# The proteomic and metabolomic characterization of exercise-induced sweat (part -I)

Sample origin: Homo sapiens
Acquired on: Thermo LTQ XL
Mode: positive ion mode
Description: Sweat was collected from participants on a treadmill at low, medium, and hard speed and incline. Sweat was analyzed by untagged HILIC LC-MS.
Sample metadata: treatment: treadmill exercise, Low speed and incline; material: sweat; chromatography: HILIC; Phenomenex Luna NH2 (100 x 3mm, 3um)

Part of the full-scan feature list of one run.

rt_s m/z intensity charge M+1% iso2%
3 186.884 1.4e5 - - -
9 124.087 1.5e5 - - -
10 87.091 1.3e5 - - -
11 186.868 1.6e5 - - -
16 186.883 1.4e5 - - -
19 116.070 1.4e5 - - -
19 87.092 1.4e5 - - -
33 284.188 2.1e5 - - -
33 350.325 1.9e5 - - -
34 116.070 1.3e5 - - -
34 322.294 2.7e5 - - -
34 366.321 3.5e5 - - -
34 454.340 2.5e5 - - -
34 343.208 1.8e5 - - -
35 321.226 4.6e5 - - -
35 163.133 3.7e5 - - -
35 382.280 1.5e6 1 22 -
35 338.253 1.0e6 - - -
35 498.362 3.0e5 - - -
35 426.305 1.1e6 1 20 -
35 470.331 9.4e5 - - -
35 542.388 3.3e5 - - -
35 500.376 3.0e5 - - -
35 180.159 2.5e5 - - -
35 442.333 2.0e5 - - -
35 514.357 9.5e5 1 28 -
35 527.403 2.7e5 - - -
36 207.159 2.4e5 - - -
36 513.387 2.3e5 - - -
36 535.399 3.7e5 - - -
36 251.185 2.0e5 - - -
36 238.120 4.2e5 - - -
37 270.191 2.4e5 - - -
37 345.113 1.8e5 - - -
37 314.217 4.1e5 - - -
37 358.243 4.5e5 - - -
37 402.268 4.2e5 - - -
38 446.295 3.6e5 - - -
38 490.320 2.6e5 - - -
38 135.101 3.2e5 - - -
38 152.128 2.0e5 - - -
39 401.261 4.1e5 - - -
39 437.233 3.3e5 - - -
39 533.338 3.0e5 - - -
39 349.181 3.0e5 - - -
39 300.201 1.0e7 1 13 3
39 388.253 8.7e6 1 18 3
39 344.227 8.2e6 1 15 -
39 432.280 8.0e6 1 21 4
39 256.175 7.6e6 1 11 -
39 476.305 5.6e6 1 21 5
39 520.332 3.3e6 1 23 -
39 283.175 3.2e6 1 11 -
39 261.131 2.1e6 - - -
39 445.287 1.2e6 2 43 -
39 423.274 1.2e6 2 36 -
39 467.300 1.0e6 2 42 -
39 327.201 7.6e5 - - -
39 489.313 6.4e5 2 66 -
39 511.326 5.0e5 2 56 -
39 393.209 4.6e5 - - -
39 371.227 3.5e5 - - -
39 239.149 7.8e6 1 11 -
39 195.122 6.3e6 1 9 -
39 305.157 1.2e6 - - -
39 284.330 5.6e5 - - -
39 402.358 5.5e5 - - -
39 428.372 3.4e5 - - -
39 186.886 2.3e5 - - -
39 321.129 2.1e5 - - -
40 230.247 6.8e5 - - -
40 212.149 2.8e6 1 9 -
40 217.104 1.1e6 - - -
40 130.159 1.1e6 - - -
40 284.207 9.5e5 - - -
40 328.232 3.7e5 - - -
40 151.096 1.6e5 - - -
40 418.264 5.2e5 - - -
40 462.290 3.9e5 - - -
40 374.238 6.7e5 - - -
40 285.209 1.5e5 - - -
41 313.185 3.0e5 - - -
41 286.186 1.4e5 - - -
42 206.138 5.9e5 - - -
42 269.159 2.3e5 - - -
42 240.180 5.7e5 - - -
42 358.240 1.8e5 - - -
42 116.070 1.6e5 - - -
42 314.215 1.4e5 - - -
43 186.882 1.6e5 - - -
43 186.865 1.3e5 - - -
43 291.141 7.8e5 - - -
43 467.300 1.5e5 - - -
43 79.021 2.0e5 - - -
44 330.212 3.1e5 - - -
44 423.219 2.3e5 - - -
44 335.167 7.4e5 - - -
44 379.193 4.5e5 - - -
45 506.314 1.8e5 - - -
45 74.060 1.3e5 - - -
45 247.115 2.9e5 - - -
47 121.039 1.4e6 - - -
47 139.050 1.4e7 1 7 -
47 100.112 3.3e5 - - -
48 197.103 1.9e5 - - -
48 161.032 1.1e6 - - -
49 110.081 1.4e5 - - -
49 409.153 2.4e5 - - -
49 430.389 1.6e5 - - -
49 363.285 1.8e5 - - -
49 428.372 1.7e5 - - -
49 186.875 1.6e5 - - -
50 319.259 1.7e5 - - -
50 402.357 1.9e5 - - -
51 385.267 1.6e5 - - -
51 116.070 1.5e5 - - -
52 341.241 1.6e5 - - -
52 81.988 1.3e5 - - -
52 409.153 1.8e5 - - -
53 427.160 1.5e5 - - -
53 64.016 1.4e7 1 2 -
53 79.990 1.4e6 - - -
53 83.021 1.3e5 - - -
53 105.042 2.6e6 - - -
54 102.066 1.8e5 - - -
54 230.248 3.7e5 - - -
54 192.159 1.8e5 - - -
54 61.039 5.5e6 - - -
55 121.072 3.0e5 - - -
55 78.066 3.3e5 - - -
56 116.070 1.5e5 - - -
58 239.149 1.3e5 - - -
59 409.150 1.2e5 - - -
60 186.877 1.3e5 - - -
60 256.174 1.3e5 - - -
61 102.127 1.7e5 - - -
62 186.866 1.3e5 - - -
64 164.128 1.4e5 - - -
65 235.119 9.5e5 - - -
66 121.039 1.3e5 - - -
66 343.295 9.5e5 1 24 -
67 139.050 3.5e7 1 6 -
68 178.143 4.6e6 1 9 -
68 370.241 1.4e5 - - -
68 136.048 1.8e5 - - -
69 227.125 3.4e5 - - -
69 114.066 1.8e6 - - -
70 326.218 1.4e5 - - -
70 344.299 2.4e5 - - -
70 118.086 2.8e5 - - -
70 239.148 1.4e5 - - -
70 90.055 2.5e5 - - -
71 116.070 1.6e5 - - -
71 212.149 1.5e5 - - -
72 146.117 2.6e5 - - -
73 132.138 3.1e5 - - -
73 74.096 2.2e6 1 6 -
78 285.047 1.8e5 - - -
78 104.107 8.1e6 1 5 -
79 177.043 5.3e5 - - -
79 181.038 1.4e5 - - -
80 344.299 1.7e5 - - -
80 134.117 1.2e6 - - -
80 86.096 1.7e5 - - -
82 179.040 4.0e5 - - -
83 301.285 2.4e5 - - -
84 150.112 6.0e6 1 6 -
87 186.874 1.3e5 - - -
88 217.105 1.5e5 - - -
90 104.107 5.9e5 - - -
90 165.131 2.8e5 - - -
90 217.104 2.1e5 - - -
90 164.128 3.4e6 - - -
91 87.091 1.3e5 - - -
96 217.104 1.4e5 - - -
97 87.091 1.3e5 - - -
101 116.070 1.2e5 - - -
104 74.060 1.6e5 - - -
104 116.070 1.5e5 - - -
105 217.104 1.5e5 - - -
106 90.091 1.7e6 - - -
108 186.872 1.5e5 - - -
109 100.112 2.9e5 - - -
111 116.070 1.3e5 - - -
112 217.104 2.1e5 - - -
113 186.871 1.4e5 - - -
118 116.070 1.5e5 - - -
119 87.091 1.2e5 - - -
120 186.876 1.3e5 - - -
121 186.870 1.4e5 - - -
123 217.104 1.4e5 - - -
124 124.087 1.4e5 - - -
124 74.060 1.3e5 - - -
125 231.170 2.9e5 - - -
126 124.087 1.3e5 - - -
128 186.861 1.3e5 - - -
128 195.123 1.3e5 - - -
130 118.086 1.7e5 - - -
131 106.086 2.2e6 - - -
133 107.089 1.4e5 - - -
